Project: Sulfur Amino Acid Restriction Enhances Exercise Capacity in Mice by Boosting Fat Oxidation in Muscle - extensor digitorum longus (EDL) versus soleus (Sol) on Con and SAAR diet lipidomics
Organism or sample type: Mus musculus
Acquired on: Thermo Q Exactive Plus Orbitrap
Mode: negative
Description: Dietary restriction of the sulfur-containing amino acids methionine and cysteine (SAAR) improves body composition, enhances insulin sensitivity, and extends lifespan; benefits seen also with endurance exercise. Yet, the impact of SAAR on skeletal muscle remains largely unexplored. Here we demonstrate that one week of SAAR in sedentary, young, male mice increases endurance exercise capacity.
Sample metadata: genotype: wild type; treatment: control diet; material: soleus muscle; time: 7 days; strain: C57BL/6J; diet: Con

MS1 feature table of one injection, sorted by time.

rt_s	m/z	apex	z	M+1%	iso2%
633	295.264	4.0e5	1	19	-
633	746.169	2.4e5	1	69	47
633	856.532	1.7e5	-	-	-
634	661.470	4.9e5	1	49	-
634	467.410	3.0e5	1	35	-
634	709.469	1.0e5	-	-	-
636	315.233	7.6e5	1	24	-
636	669.459	6.6e5	1	45	10
636	427.234	6.4e5	1	28	-
636	763.466	6.2e5	1	65	27
636	861.501	5.1e5	1	56	19
636	506.093	2.0e5	1	35	65
636	767.688	1.9e5	1	46	-
636	770.663	1.7e5	1	55	-
637	220.147	4.7e5	1	14	-
637	415.322	1.7e5	1	28	-
638	341.270	7.5e5	1	26	-
638	755.475	5.5e5	1	46	15
638	791.451	5.5e5	1	54	39
638	818.468	4.3e5	1	57	14
638	581.479	3.0e5	1	43	-
638	920.566	1.7e5	1	59	-
638	383.353	1.5e5	-	-	-
638	670.408	1.1e5	-	-	-
640	551.468	2.3e5	-	-	-
640	766.614	1.6e5	-	-	-
640	869.467	1.1e5	-	-	-
641	523.473	3.2e5	1	37	-
641	887.619	2.5e5	1	63	-
641	751.308	2.2e5	1	24	-
641	665.500	1.5e5	1	51	-
641	637.470	1.4e5	-	-	-
641	949.605	1.1e5	1	80	-
641	554.488	1.0e5	-	-	-
643	303.060	3.8e5	-	-	-
643	753.280	3.4e5	1	30	-
643	507.442	1.4e5	-	-	-
644	699.190	6.1e5	1	44	74
644	371.220	1.4e5	-	-	-
644	341.248	1.3e5	-	-	-
